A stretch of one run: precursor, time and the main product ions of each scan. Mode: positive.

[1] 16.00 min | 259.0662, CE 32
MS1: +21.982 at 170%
80.948  0.12; 82.945  0.11; 84.960  0.07; 167.020  0.12; 170.118  0.05
185.029  0.27; 197.030  0.12; 200.861  0.04; 201.021  0.06; 201.867  0.05
212.945  0.09; 215.040  0.92; 218.868  0.15; 219.876  0.07; 227.052  0.10
230.959  0.08; 231.045  0.04; 245.050  1.00

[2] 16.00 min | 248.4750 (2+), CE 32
80.948  0.50; 99.044  0.42; 99.080  0.77; 159.066  1.00; 163.039  0.34
170.957  0.45; 188.969  0.47; 192.909  0.26; 201.867  0.27; 202.897  0.45
202.986  0.39; 206.978  0.27; 216.019  0.48; 217.016  0.46; 220.030  0.25
220.905  0.57; 227.451  0.98; 236.459  0.27

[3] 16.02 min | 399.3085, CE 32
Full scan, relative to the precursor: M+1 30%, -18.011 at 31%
54.916  0.01; 78.053  0.01; 80.948  0.03; 161.032  0.01; 302.804  0.03
399.310  1.00

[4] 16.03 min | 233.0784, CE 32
80.948  0.16; 84.960  0.23; 99.081  0.18; 100.992  0.14; 104.964  0.10
106.960  0.28; 107.086  0.10; 124.971  0.22; 144.074  0.11; 155.038  0.31
173.049  0.89; 174.997  0.10; 189.016  0.14; 191.059  0.12; 201.045  0.98
205.011  0.19; 219.022  0.50; 233.074  1.00

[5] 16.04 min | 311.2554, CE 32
57.070  0.44; 72.937  0.40; 73.047  0.42; 80.948  0.54; 83.085  0.39
91.056  0.40; 95.086  0.39; 143.035  0.34; 218.868  0.64; 225.041  0.83
227.768  0.35; 264.880  0.36; 290.833  0.36; 294.959  0.42; 307.146  0.44
309.150  1.00

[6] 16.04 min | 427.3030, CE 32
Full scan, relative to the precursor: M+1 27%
171.007  0.01; 188.944  0.02; 189.016  0.02; 301.142  0.03; 315.123  0.01
417.821  0.01; 427.307  1.00

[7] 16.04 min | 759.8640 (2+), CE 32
291.806  0.07; 397.903  0.06; 405.875  0.12; 423.882  0.05; 435.920  0.11
437.919  0.05; 439.916  0.27; 440.915  0.07; 453.928  0.10; 584.902  0.07
596.899  0.17; 597.905  0.08; 598.891  1.00; 599.892  0.31; 600.891  0.08
757.868  0.22; 759.872  0.05; 920.840  0.12

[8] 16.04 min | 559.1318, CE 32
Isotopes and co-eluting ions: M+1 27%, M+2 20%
80.948  0.02; 127.850  0.01; 397.407  0.01; 559.130  1.00

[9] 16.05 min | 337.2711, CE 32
63.042  0.08; 81.052  0.19; 99.063  1.00; 201.866  0.09; 202.874  0.25
218.867  0.37; 220.884  0.26; 242.904  0.08; 263.256  0.18; 290.965  0.25
308.979  0.24

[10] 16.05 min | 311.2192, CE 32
65.892  0.10; 70.958  0.11; 72.937  0.30; 73.047  0.14; 91.056  0.10
95.086  0.13; 126.985  0.13; 128.963  0.12; 151.022  0.11; 218.868  0.12
220.882  0.12; 225.043  0.17; 243.071  0.13; 264.891  0.11; 307.137  0.65
309.151  1.00

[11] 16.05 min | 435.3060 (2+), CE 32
136.954  0.14; 150.968  0.06; 152.986  0.23; 160.990  0.05; 168.980  0.24
175.007  0.07; 176.986  0.05; 184.073  0.09; 191.001  0.06; 195.978  0.20
196.976  1.00; 211.079  0.10; 235.029  0.10; 249.043  0.09; 313.274  0.12
315.166  0.07; 333.178  0.09; 389.201  0.38

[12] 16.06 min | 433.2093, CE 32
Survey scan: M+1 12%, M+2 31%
116.949  0.06; 134.959  0.09; 148.974  0.14; 150.990  0.38; 158.995  0.07
166.985  0.30; 170.995  0.06; 173.011  0.08; 174.990  0.06; 181.053  0.05
194.980  1.00; 209.084  0.11; 233.034  0.11; 247.047  0.09; 313.167  0.09
313.273  0.13; 387.204  0.24; 433.204  0.06

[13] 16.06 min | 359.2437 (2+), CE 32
57.070  0.57; 71.086  0.54; 81.070  0.19; 83.085  0.24; 85.101  0.36
95.085  0.42; 109.101  0.28; 208.996  0.39; 239.237  0.25; 240.129  0.81
241.022  1.00; 242.021  0.22; 359.244  0.15; 387.205  0.16; 405.216  0.56
406.212  0.26; 461.242  0.23; 479.250  0.18

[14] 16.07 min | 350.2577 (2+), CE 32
57.070  0.08; 71.086  0.07; 85.101  0.05; 103.023  0.05; 112.028  1.00
112.530  0.05; 131.002  0.15; 149.012  0.04; 202.872  0.06; 223.049  0.20
231.143  0.67; 231.645  0.12; 295.194  0.10; 304.943  0.07; 313.205  0.10
322.955  0.05; 350.259  0.58; 387.241  0.10

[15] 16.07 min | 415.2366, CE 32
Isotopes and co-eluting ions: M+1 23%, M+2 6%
112.991  0.04; 131.002  0.04; 295.194  0.52; 313.205  1.00; 327.223  0.07
331.215  0.12; 369.231  0.18; 415.231  0.18

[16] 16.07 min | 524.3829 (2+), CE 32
81.070  0.16; 85.101  0.16; 95.086  0.26; 109.102  0.18; 208.995  0.16
239.237  0.24; 240.129  0.74; 240.628  0.22; 241.021  0.61; 358.744  0.22
359.245  1.00; 359.746  0.40; 403.213  0.18; 404.216  0.15; 405.215  0.37
406.217  0.16; 461.241  0.17; 479.249  0.19

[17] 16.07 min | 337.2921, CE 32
55.973  0.09; 81.053  0.25; 99.063  1.00; 185.960  0.12; 190.873  0.14
200.858  0.10; 202.873  0.47; 218.870  0.41; 220.886  0.13; 263.254  0.15
272.954  0.29; 290.961  0.31; 308.900  0.13; 308.975  0.15

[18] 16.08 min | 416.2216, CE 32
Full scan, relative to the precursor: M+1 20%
55.935  0.18; 71.930  0.12; 72.937  0.18; 89.940  0.08; 90.948  0.14
102.948  0.07; 113.976  0.09; 115.955  0.07; 128.964  0.09; 129.971  0.09
133.965  0.07; 295.196  0.13; 296.198  0.49; 313.205  0.31; 314.208  1.00
332.219  0.12; 370.235  0.20; 384.198  0.08

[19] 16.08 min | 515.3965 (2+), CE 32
80.948  0.10; 112.028  0.60; 131.002  0.09; 188.389  0.06; 214.969  0.06
222.129  0.06; 223.050  0.14; 231.143  0.43; 238.363  0.05; 295.198  0.07
313.198  0.09; 350.258  1.00; 350.759  0.39; 483.218  0.06; 864.410  0.06

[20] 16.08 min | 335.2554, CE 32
80.947  0.01; 91.054  0.01; 172.015  0.01; 303.141  0.02; 303.225  0.01
335.254  1.00

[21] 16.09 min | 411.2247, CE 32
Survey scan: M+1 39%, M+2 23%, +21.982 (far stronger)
80.948  1.00; 302.780  0.11

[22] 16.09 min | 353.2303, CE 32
60.138  0.90; 64.586  0.96; 95.848  1.00

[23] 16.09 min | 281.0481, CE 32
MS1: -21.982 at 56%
57.071  0.35; 57.977  0.35; 69.070  0.51; 80.948  1.00; 81.070  0.66
83.085  0.39; 95.086  0.90; 123.117  0.38; 152.987  0.47; 165.091  0.71
180.887  0.94; 208.883  0.84; 226.895  0.48; 238.898  0.47; 267.072  0.56
281.048  0.52

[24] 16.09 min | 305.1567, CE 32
51.940  0.06; 67.935  0.11; 201.865  0.12; 202.874  0.29; 203.880  0.07
216.890  0.04; 217.861  0.03; 218.868  0.38; 219.874  0.13; 220.884  0.46
221.886  0.04; 230.870  0.04; 232.885  0.02; 234.899  0.08; 242.907  0.06
276.856  0.03; 290.961  0.13; 305.159  1.00

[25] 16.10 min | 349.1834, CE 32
80.947  0.03; 131.127  0.01; 139.015  0.03; 150.022  0.02; 200.877  0.02
214.854  0.02; 216.874  0.03; 272.983  0.10; 302.948  0.03; 320.955  0.03
349.182  1.00

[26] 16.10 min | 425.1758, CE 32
80.948  0.19; 186.947  0.33; 256.004  0.16; 281.134  0.19; 365.195  1.00

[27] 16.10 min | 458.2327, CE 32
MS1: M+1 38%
80.948  0.63; 189.017  0.46; 204.786  0.31; 301.136  0.37; 302.143  0.46
314.110  0.55; 426.235  1.00

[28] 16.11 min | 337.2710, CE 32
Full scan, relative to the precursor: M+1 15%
51.941  0.02; 67.935  0.02; 80.948  0.02; 201.867  0.03; 202.873  0.12
203.882  0.03; 208.885  0.03; 216.893  0.02; 218.867  0.17; 219.875  0.04
220.883  0.14; 230.872  0.03; 234.900  0.02; 258.866  0.03; 272.954  0.02
290.969  0.07; 308.977  0.08; 337.273  1.00

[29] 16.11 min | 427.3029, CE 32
69.069  0.05; 80.948  0.08; 81.070  0.04; 86.096  0.06; 162.946  0.05
180.958  0.12; 184.073  0.14; 198.967  0.06; 264.268  0.08; 316.898  0.04
324.326  1.00; 417.814  0.13

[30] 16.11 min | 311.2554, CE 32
57.070  0.53; 73.046  0.56; 83.084  0.64; 107.051  0.62; 109.099  0.51
130.998  0.62; 159.124  0.52; 170.994  0.50; 174.988  0.80; 185.010  0.68
189.003  0.96; 203.018  0.57; 208.878  0.57; 225.040  1.00

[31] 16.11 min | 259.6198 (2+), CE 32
57.070  0.12; 69.070  0.16; 81.070  0.21; 95.086  0.25; 109.101  0.15
185.029  0.22; 195.945  0.41; 197.031  0.18; 213.958  0.48; 215.040  0.93
218.870  0.13; 219.876  0.26; 239.972  0.22; 245.051  1.00; 246.051  0.14
251.973  0.23; 269.983  0.13; 419.168  0.16

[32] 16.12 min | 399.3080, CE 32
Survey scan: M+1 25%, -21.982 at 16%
53.021  0.01; 80.948  0.01; 129.054  0.01; 201.983  0.01; 280.712  0.01
327.793  0.01; 360.272  0.01; 384.961  0.01; 399.309  1.00

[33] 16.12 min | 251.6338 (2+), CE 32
98.984  0.73; 99.080  0.24; 136.931  0.45; 143.001  0.16; 154.941  0.42
161.010  0.46; 170.996  0.11; 172.952  0.18; 173.010  0.76; 174.013  0.11
195.912  0.15; 210.968  0.13; 219.014  0.32; 220.016  0.12; 441.207  0.80
442.210  0.16; 459.218  1.00; 460.222  0.17

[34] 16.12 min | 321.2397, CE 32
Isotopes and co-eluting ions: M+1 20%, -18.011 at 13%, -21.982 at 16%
80.948  0.08; 163.006  0.09; 203.876  0.06; 204.874  0.20; 205.884  0.06
206.889  0.24; 218.879  0.06; 220.873  0.12; 221.879  0.08; 222.884  0.20
289.182  0.09; 306.942  0.19; 321.243  1.00

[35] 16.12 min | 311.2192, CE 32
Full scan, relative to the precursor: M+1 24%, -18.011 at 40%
95.084  0.02; 130.998  0.05; 142.999  0.03; 145.014  0.02; 153.019  0.03
157.015  0.02; 167.035  0.02; 170.993  0.05; 171.027  0.02; 174.989  0.07
185.011  0.09; 189.006  0.14; 199.023  0.04; 203.018  0.05; 213.039  0.02
217.036  0.02; 225.039  0.03; 311.215  1.00

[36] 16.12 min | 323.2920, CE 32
72.937  0.30; 80.948  0.10; 84.937  0.24; 102.948  0.13; 190.873  0.45
191.880  0.14; 206.869  0.25; 208.883  1.00; 209.886  0.11; 218.866  0.23
220.884  0.15; 224.879  0.16; 226.894  0.09; 248.879  0.11; 252.875  0.12
290.926  0.14; 308.935  0.79; 309.940  0.09

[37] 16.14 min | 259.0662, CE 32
51.940  0.04; 80.948  0.14; 82.945  0.13; 84.960  0.06; 167.020  0.10
183.014  0.07; 185.030  0.31; 197.031  0.13; 201.023  0.08; 212.947  0.07
213.024  0.05; 215.040  0.98; 218.870  0.15; 219.877  0.09; 226.941  0.05
227.050  0.09; 231.041  0.06; 245.051  1.00

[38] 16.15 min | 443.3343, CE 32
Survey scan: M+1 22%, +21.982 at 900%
80.948  0.93; 176.993  1.00; 426.805  0.46

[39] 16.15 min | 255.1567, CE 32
80.948  0.83; 84.960  0.32; 98.984  0.13; 138.906  0.14; 166.945  0.09
186.935  0.10; 196.956  0.25; 203.937  0.12; 208.979  0.20; 211.028  0.10
212.886  0.11; 213.010  0.25; 222.994  0.25; 223.096  0.12; 227.024  0.19
241.038  0.29; 241.988  0.10; 255.158  1.00

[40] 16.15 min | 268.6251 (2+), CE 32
57.070  0.26; 69.070  0.26; 80.948  0.69; 81.070  0.27; 95.086  0.31
106.944  0.40; 108.959  1.00; 109.101  0.23; 123.116  0.27; 199.890  0.38
200.897  0.71; 213.962  0.26; 214.913  0.30; 216.893  0.37; 222.955  0.61
240.010  0.42; 240.962  0.69; 253.982  0.35

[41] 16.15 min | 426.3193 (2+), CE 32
80.948  0.14; 86.096  0.14; 162.947  0.15; 167.986  0.11; 180.957  0.18
184.073  0.30; 186.948  0.42; 187.947  1.00; 188.943  0.16; 190.025  0.11
198.968  0.18; 243.635  0.13; 264.268  0.44; 313.271  0.20; 366.191  0.16
417.314  0.59; 417.816  0.14; 477.232  0.15

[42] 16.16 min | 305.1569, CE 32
51.940  0.05; 67.935  0.10; 84.937  0.03; 102.948  0.02; 201.864  0.10
202.873  0.25; 203.880  0.09; 216.890  0.05; 217.859  0.03; 218.868  0.32
219.875  0.11; 220.884  0.45; 221.886  0.04; 230.866  0.03; 234.899  0.08
242.905  0.06; 290.963  0.11; 305.159  1.00

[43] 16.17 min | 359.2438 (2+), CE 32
57.070  0.79; 67.054  0.20; 71.086  0.69; 81.070  0.34; 83.085  0.27
85.101  0.47; 95.085  0.64; 109.101  0.34; 166.985  0.23; 208.995  0.22
239.238  0.23; 241.022  0.45; 313.274  0.49; 387.204  0.37; 405.215  1.00
406.214  0.31; 461.240  0.34; 479.248  0.20

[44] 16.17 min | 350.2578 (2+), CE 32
57.070  0.14; 71.086  0.11; 81.070  0.04; 83.086  0.03; 85.101  0.07
95.085  0.07; 109.101  0.04; 112.028  0.31; 131.002  0.26; 149.012  0.07
223.049  0.17; 231.143  0.46; 231.644  0.09; 295.194  0.23; 313.203  0.22
313.275  0.04; 350.258  1.00; 387.242  0.17

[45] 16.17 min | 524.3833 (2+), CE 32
81.070  0.22; 83.086  0.19; 85.101  0.26; 95.086  0.41; 109.101  0.25
239.237  0.44; 240.129  0.25; 241.022  0.21; 313.273  1.00; 314.276  0.23
359.244  0.44; 359.745  0.15; 387.204  0.33; 403.215  0.16; 405.215  0.56
406.214  0.19; 461.241  0.23; 479.251  0.34

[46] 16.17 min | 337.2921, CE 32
63.042  0.01; 81.052  0.02; 99.063  0.08; 218.867  0.01; 263.255  0.02
319.283  0.02; 337.293  1.00

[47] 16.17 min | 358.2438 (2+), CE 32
57.070  0.57; 71.086  0.49; 81.070  0.24; 83.085  0.19; 85.101  0.31
95.086  0.44; 109.101  0.26; 164.984  0.48; 238.024  0.19; 310.169  0.22
311.167  0.29; 313.274  0.35; 328.180  0.22; 329.178  0.42; 385.204  0.18
402.217  0.43; 403.214  1.00; 459.241  0.23

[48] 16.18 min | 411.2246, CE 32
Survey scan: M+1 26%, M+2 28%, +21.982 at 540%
80.948  1.00; 353.267  0.03; 379.263  0.04

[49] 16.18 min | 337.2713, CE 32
63.042  0.13; 81.053  0.19; 99.063  1.00; 202.872  0.07; 218.869  0.07
263.256  0.17; 319.282  0.14

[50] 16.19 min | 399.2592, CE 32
133.035  0.12; 143.019  0.05; 161.030  1.00; 313.278  0.04; 315.234  0.02
333.243  0.03; 381.243  0.02; 385.219  0.03; 399.257  0.33

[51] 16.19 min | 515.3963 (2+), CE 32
85.101  0.03; 95.086  0.02; 112.028  0.11; 131.002  0.09; 223.049  0.08
231.143  0.20; 231.646  0.04; 295.194  0.14; 313.204  0.06; 313.274  0.02
350.257  1.00; 350.759  0.28; 387.241  0.09

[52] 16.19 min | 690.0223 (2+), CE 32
95.086  0.27; 109.101  0.19; 239.237  0.41; 240.129  0.18; 241.022  0.18
313.273  0.99; 314.167  0.13; 314.275  0.15; 359.244  1.00; 359.745  0.40
360.244  0.27; 387.205  0.28; 388.201  0.15; 405.214  0.51; 406.217  0.20
461.241  0.19; 479.251  0.37; 480.254  0.11

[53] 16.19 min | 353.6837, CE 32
158.798  0.88; 302.777  1.00; 319.749  0.79

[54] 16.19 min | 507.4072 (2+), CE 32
71.086  0.08; 81.070  0.05; 85.101  0.06; 95.086  0.07; 104.039  0.10
109.101  0.05; 207.071  0.18; 223.154  0.26; 223.655  0.05; 239.236  0.04
313.274  0.09; 315.238  0.04; 333.250  0.04; 342.269  1.00; 342.770  0.38
371.264  0.63; 372.267  0.13; 445.302  0.04

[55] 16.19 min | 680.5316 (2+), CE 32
95.085  0.02; 102.092  0.06; 112.028  0.07; 131.001  0.03; 223.049  0.05
231.144  0.13; 295.197  0.05; 298.310  0.86; 313.205  0.07; 350.258  1.00
350.759  0.24; 387.241  0.06; 515.400  0.03

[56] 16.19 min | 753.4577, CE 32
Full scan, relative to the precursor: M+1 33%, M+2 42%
148.974  0.03; 164.983  0.02; 166.985  0.07; 182.951  0.09; 183.952  0.07
184.950  1.00; 202.961  0.02; 209.084  0.02; 313.273  0.23; 329.181  0.02
387.206  0.07; 405.216  0.06; 422.183  0.03; 423.180  0.22; 625.437  0.04
643.441  0.03

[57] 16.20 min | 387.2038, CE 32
116.985  0.34; 131.001  0.93; 145.016  0.41; 148.975  0.42; 149.011  0.37
158.996  0.33; 173.011  0.78; 174.990  0.60; 181.052  0.47; 187.026  0.42
189.006  0.91; 191.021  0.35; 195.068  0.34; 203.021  0.42; 209.084  0.84
295.194  0.53; 313.209  1.00; 373.251  0.41

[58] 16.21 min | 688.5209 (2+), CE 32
95.085  0.18; 123.117  0.09; 239.236  0.27; 311.166  0.19; 313.274  1.00
314.278  0.16; 329.175  0.36; 331.279  0.10; 357.743  0.19; 358.240  0.32
385.203  0.27; 402.221  0.14; 403.211  0.42; 459.234  0.13; 477.258  0.16
641.436  0.11; 697.472  0.24; 715.484  0.08

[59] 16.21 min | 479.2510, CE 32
148.976  0.08; 158.996  0.06; 166.985  0.27; 173.010  0.10; 174.991  0.08
190.986  0.07; 193.002  0.07; 205.001  0.08; 209.085  0.09; 223.012  0.09
247.051  0.06; 313.168  0.07; 313.275  0.22; 314.178  0.08; 331.181  0.09
387.204  0.23; 405.215  1.00; 461.242  0.26

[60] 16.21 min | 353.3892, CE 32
87.078  0.88; 281.831  1.00

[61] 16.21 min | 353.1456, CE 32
60.619  0.75; 61.536  0.67; 87.508  1.00

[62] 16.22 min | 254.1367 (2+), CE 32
57.070  0.18; 72.949  0.11; 80.948  1.00; 84.959  0.16; 95.086  0.12
98.985  0.12; 100.112  0.11; 131.002  0.20; 135.023  0.40; 138.908  0.21
197.118  0.14; 198.122  0.27; 217.556  0.17; 222.146  0.21; 222.995  0.17
227.026  0.12; 377.876  0.11; 471.927  0.11

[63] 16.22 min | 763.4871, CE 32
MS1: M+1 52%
134.879  0.62; 184.073  0.96; 229.289  0.64; 254.826  0.69; 302.795  1.00
439.913  0.75

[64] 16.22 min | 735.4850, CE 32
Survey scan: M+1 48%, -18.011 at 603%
80.948  0.77; 180.167  0.37; 295.199  0.47; 313.205  1.00; 608.455  0.53
735.478  0.65

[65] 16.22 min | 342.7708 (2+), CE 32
57.070  0.27; 71.085  0.14; 95.086  0.11; 240.234  0.28; 276.947  0.11
283.263  0.52; 294.959  0.23; 302.776  0.12; 307.136  0.24; 309.154  0.30
310.169  0.23; 311.164  0.43; 321.735  0.12; 328.179  0.35; 329.176  1.00
346.196  0.13; 347.185  0.17; 371.272  0.13

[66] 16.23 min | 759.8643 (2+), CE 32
184.073  0.06; 291.804  0.06; 405.874  0.10; 423.880  0.05; 435.920  0.10
437.919  0.07; 439.915  0.30; 440.911  0.06; 453.925  0.11; 584.904  0.09
596.897  0.17; 597.902  0.07; 598.891  1.00; 599.893  0.29; 600.890  0.08
612.900  0.06; 757.865  0.21; 920.842  0.11

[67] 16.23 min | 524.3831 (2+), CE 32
86.096  0.11; 104.107  0.65; 125.000  0.06; 184.073  1.00; 341.307  0.03
506.363  0.09

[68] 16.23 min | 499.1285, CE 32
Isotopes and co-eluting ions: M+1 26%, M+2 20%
80.948  0.03; 302.774  0.01; 478.540  0.01; 499.128  1.00

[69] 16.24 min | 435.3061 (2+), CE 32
71.086  0.04; 86.096  0.12; 125.000  0.04; 152.985  0.04; 168.981  0.05
184.074  1.00; 185.077  0.03; 196.975  0.11; 256.001  0.12; 259.003  0.03
264.269  0.28; 265.272  0.06; 313.275  0.11; 389.203  0.07; 425.803  0.32
426.298  0.12; 426.799  0.23; 668.534  0.03

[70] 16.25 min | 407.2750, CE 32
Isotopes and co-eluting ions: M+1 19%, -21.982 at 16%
137.021  0.29; 155.031  0.48; 176.865  0.34; 300.033  0.32; 302.811  0.36
335.221  0.39; 363.248  0.53; 393.260  1.00; 395.227  0.61

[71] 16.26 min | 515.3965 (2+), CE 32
75.552  0.44; 80.396  0.40; 80.948  0.63; 96.441  0.39; 104.108  1.00
184.076  0.55; 192.515  0.36; 330.284  0.36; 471.338  0.36; 473.837  0.53

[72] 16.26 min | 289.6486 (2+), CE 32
57.070  0.43; 70.065  0.14; 71.086  0.30; 85.101  0.22; 88.076  0.44
89.079  0.12; 95.085  0.14; 106.087  1.00; 107.090  0.33; 149.548  0.17
232.104  0.24; 240.100  0.16; 252.956  0.13; 256.003  0.50; 271.282  0.24
289.651  0.16; 312.031  0.27; 330.039  0.21

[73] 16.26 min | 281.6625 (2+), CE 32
57.070  0.13; 95.086  0.10; 104.107  0.26; 112.991  0.19; 120.520  0.14
129.524  0.31; 148.532  1.00; 157.538  0.76; 164.546  0.17; 184.074  0.35
213.957  0.12; 240.100  0.12; 250.178  0.51; 272.658  0.31; 281.663  0.89
299.065  0.12; 299.190  0.15; 341.236  0.12

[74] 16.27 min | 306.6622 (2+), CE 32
57.070  0.71; 71.086  0.59; 81.070  0.36; 85.101  0.44; 95.086  0.62
104.107  0.47; 202.873  0.36; 203.874  0.37; 219.869  0.40; 220.883  0.46
221.885  0.41; 240.099  1.00; 256.016  0.70; 259.002  0.58; 290.150  0.38
314.030  0.90; 315.029  0.62; 333.037  0.43

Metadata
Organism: Homo sapiens
Acquired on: Thermo Q Exactive HF-X Orbitrap
Clinical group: normal semen quality
Material: seminal plasma
Birth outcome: Not-live birth
Sample: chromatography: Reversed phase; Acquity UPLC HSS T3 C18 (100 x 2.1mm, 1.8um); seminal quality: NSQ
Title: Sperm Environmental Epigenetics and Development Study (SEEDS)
